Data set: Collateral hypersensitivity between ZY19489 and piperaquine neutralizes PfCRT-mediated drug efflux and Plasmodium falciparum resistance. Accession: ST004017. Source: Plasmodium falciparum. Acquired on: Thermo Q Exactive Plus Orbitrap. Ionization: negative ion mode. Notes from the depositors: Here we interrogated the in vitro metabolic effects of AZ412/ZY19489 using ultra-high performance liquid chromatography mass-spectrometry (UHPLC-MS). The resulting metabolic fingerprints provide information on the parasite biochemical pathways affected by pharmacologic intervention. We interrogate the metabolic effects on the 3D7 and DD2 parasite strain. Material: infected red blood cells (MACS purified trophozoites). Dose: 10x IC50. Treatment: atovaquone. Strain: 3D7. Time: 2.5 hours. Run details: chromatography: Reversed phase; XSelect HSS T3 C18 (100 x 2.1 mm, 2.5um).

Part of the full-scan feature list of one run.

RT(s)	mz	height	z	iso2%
1157	333.178	1.6e5	-	-
1157	391.979	1.5e5	-	-
1157	460.031	1.5e5	-	-
1157	381.241	1.2e5	-	-
1157	333.196	9.8e4	-	-
1157	390.213	8.9e4	-	-
1157	368.209	6.9e4	-	-
1157	563.409	5.9e4	-	-
1157	446.015	5.6e4	-	-
1157	393.976	5.5e4	-	-
1157	322.198	5.5e4	-	-
1158	316.250	3.1e5	1	-
1158	279.209	2.6e5	1	-
1158	376.235	2.3e5	1	-
1158	288.219	2.0e5	-	-
1158	372.241	1.8e5	-	-
1158	352.191	1.7e5	-	-
1158	375.251	1.1e5	-	-
1158	457.403	8.8e4	-	-
1158	320.188	5.8e4	-	-
1158	386.312	5.8e4	-	-
1159	345.241	2.8e5	1	-
1159	407.257	2.6e5	1	-
1159	317.217	2.3e5	-	-
1159	337.209	2.2e5	-	-
1159	343.225	1.1e5	-	-
1159	526.388	8.6e4	-	-
1159	303.230	6.9e4	-	-
1159	579.404	6.6e4	-	-
1159	267.161	5.9e4	-	-
1159	333.256	5.7e4	-	-
1159	591.404	5.6e4	-	-
1159	331.181	5.3e5	-	-
1159	286.203	4.9e5	1	-
1159	355.225	4.8e5	1	-
1159	366.230	3.0e5	1	-
1159	318.230	2.2e5	1	-
1159	285.219	1.5e5	-	-
1159	251.177	1.5e5	-	-
1159	311.976	1.3e5	-	-
1159	399.202	1.3e5	-	-
1159	329.154	1.2e5	-	-
1159	596.430	9.0e4	-	-
1159	323.272	8.1e4	-	-
1159	522.356	6.9e4	-	-
1159	590.372	6.7e4	-	-
1159	378.192	6.6e4	-	-
1159	266.165	6.2e4	-	-
1159	593.383	6.0e4	-	-
1159	467.351	5.9e4	-	-
1159	595.399	5.8e4	-	-
1159	398.206	5.5e4	-	-
1160	401.216	2.7e5	1	39
1160	362.218	2.1e5	-	-
1160	501.241	9.3e4	-	-
1160	361.221	9.2e4	-	-
1160	358.206	9.1e4	-	-
1160	592.398	6.5e4	-	-
1160	330.230	5.0e5	1	-
1160	309.172	3.5e5	1	-
1160	372.221	1.8e5	-	-
1160	315.194	1.3e5	-	-
1160	406.192	7.4e4	-	-
1160	358.261	6.3e4	-	-
1160	387.305	5.9e4	-	-
1161	332.272	1.2e5	-	-
1161	426.324	9.7e4	-	-
1161	346.204	6.4e4	-	-
1161	345.196	1.6e5	-	-
1162	423.324	2.7e5	1	-
1162	373.313	2.6e5	1	90
1162	313.251	2.3e5	-	-
1162	346.225	1.6e5	-	-
1162	413.340	1.2e5	-	-
1162	351.225	9.1e4	-	-
1162	622.519	7.5e4	-	-
1162	258.208	7.0e4	-	-
1162	645.462	6.4e4	-	-
1162	318.193	6.2e4	-	-
1162	465.146	6.2e4	-	-
1162	296.224	5.7e4	-	-
1162	400.283	5.7e4	-	-
1163	309.220	5.2e5	1	-
1163	373.264	3.4e5	1	33
1163	315.266	3.3e5	1	-
1163	313.215	2.7e5	1	-
1163	349.228	2.7e5	-	-
1163	418.317	2.7e5	1	-
1163	408.280	1.7e5	-	-
1163	417.320	1.4e5	-	-
1163	394.295	1.3e5	-	-
1163	455.387	7.9e4	-	-
1163	375.243	7.2e4	-	-
1163	454.292	5.8e4	-	-
1163	459.271	3.6e5	1	-
1163	458.275	1.8e5	-	-
1163	575.420	1.2e5	1	-
1163	697.542	1.2e5	-	-
1163	480.219	9.3e4	-	-
1163	524.231	6.8e4	-	-
1163	661.566	5.9e4	-	-
1163	481.366	5.7e4	-	-
1163	279.161	5.6e4	-	-
1164	702.520	1.9e5	1	-
1164	411.263	1.4e5	-	-
1164	347.212	1.1e5	-	-
1164	337.288	9.1e4	-	-
1164	290.177	8.9e4	-	-
1164	482.283	7.3e4	-	-
1164	313.167	5.9e4	-	-
1164	659.478	5.8e4	-	-
1164	268.229	1.4e5	-	-
1164	401.267	9.6e4	-	-
1164	467.231	8.6e4	-	-
1164	473.235	6.2e4	-	-
1164	724.410	5.9e4	-	-
1165	636.462	1.1e5	-	-
1165	767.452	7.3e4	-	-
1165	510.393	6.7e4	-	-
1165	762.473	6.2e4	-	-
1166	319.217	5.7e5	1	31
1166	297.219	4.7e5	1	-
1166	726.498	3.0e5	1	-
1166	283.240	2.3e5	-	-
1166	448.328	1.9e5	-	-
1166	509.361	1.7e5	1	-
1166	596.539	1.4e5	1	-
1166	501.251	1.3e5	-	-
1166	690.368	1.1e5	-	-
1166	427.355	9.9e4	-	-
1166	447.331	8.8e4	-	-
1166	344.260	8.1e4	-	-
1166	623.441	6.8e4	-	-
1166	277.145	6.5e4	-	-
1166	559.377	6.4e4	-	-
1166	449.175	3.7e5	1	31
1166	329.210	2.7e5	1	-
1166	640.352	2.4e5	1	-
1166	322.276	1.2e5	-	-
1166	362.256	1.1e5	-	-
1166	595.508	1.1e5	-	-
1166	496.341	9.6e4	-	-
1166	668.383	8.5e4	-	-
1166	426.250	8.4e4	-	-
1166	293.225	7.5e4	-	-
1166	517.226	7.3e4	-	-
1166	346.240	7.1e4	-	-
1166	582.487	7.0e4	-	-
1166	414.299	6.8e4	-	-
1166	337.215	6.8e4	-	-
1166	555.298	6.5e4	-	-
1166	345.154	6.4e4	-	-
1166	332.224	6.0e4	-	-
1166	382.187	5.9e4	-	-
1166	330.249	5.8e4	-	-
1166	339.267	5.6e4	-	-
1166	400.255	5.5e4	-	-
1167	368.293	2.1e5	1	-
1167	479.387	1.1e5	-	-
1167	400.291	8.4e4	-	-
1167	348.196	6.8e4	-	-
1167	333.220	1.7e5	-	-
1167	256.229	9.6e4	-	-
1167	292.206	8.6e4	-	-
1167	321.220	7.4e4	-	-
1168	316.250	4.7e5	1	-
1168	303.230	4.3e5	1	-
1168	439.356	2.6e5	1	-
1168	293.188	2.4e5	1	-
1168	579.513	9.3e4	-	-
1168	411.324	5.5e4	-	-
1168	302.190	4.0e5	-	-
1168	403.191	2.1e5	-	-
1168	302.235	1.6e5	-	-
1168	753.259	1.6e5	1	-
1168	415.283	1.4e5	-	-
1168	469.403	1.2e5	-	-
1168	304.187	1.2e5	-	-
1168	382.225	1.1e5	-	-
1168	391.239	9.6e4	-	-
1168	379.225	7.7e4	-	-
1168	276.198	7.7e4	-	-
1168	416.278	7.1e4	-	-
1168	376.126	6.8e4	-	-
1168	485.234	6.5e4	-	-
1168	466.367	6.5e4	-	-
1168	278.213	6.4e4	-	-
1168	271.212	6.1e4	-	-
1168	951.260	5.9e4	-	-
1168	267.209	5.5e4	-	-
1169	395.329	2.3e5	1	-
1169	363.231	2.2e5	1	-
1169	364.215	1.9e5	-	-
1169	322.204	1.6e5	-	-
1169	320.209	1.4e5	-	-
1169	420.224	1.1e5	-	-
1169	483.382	1.1e5	-	-
1169	405.254	8.9e4	-	-
1169	630.367	7.9e4	-	-
1169	419.227	6.9e4	-	-
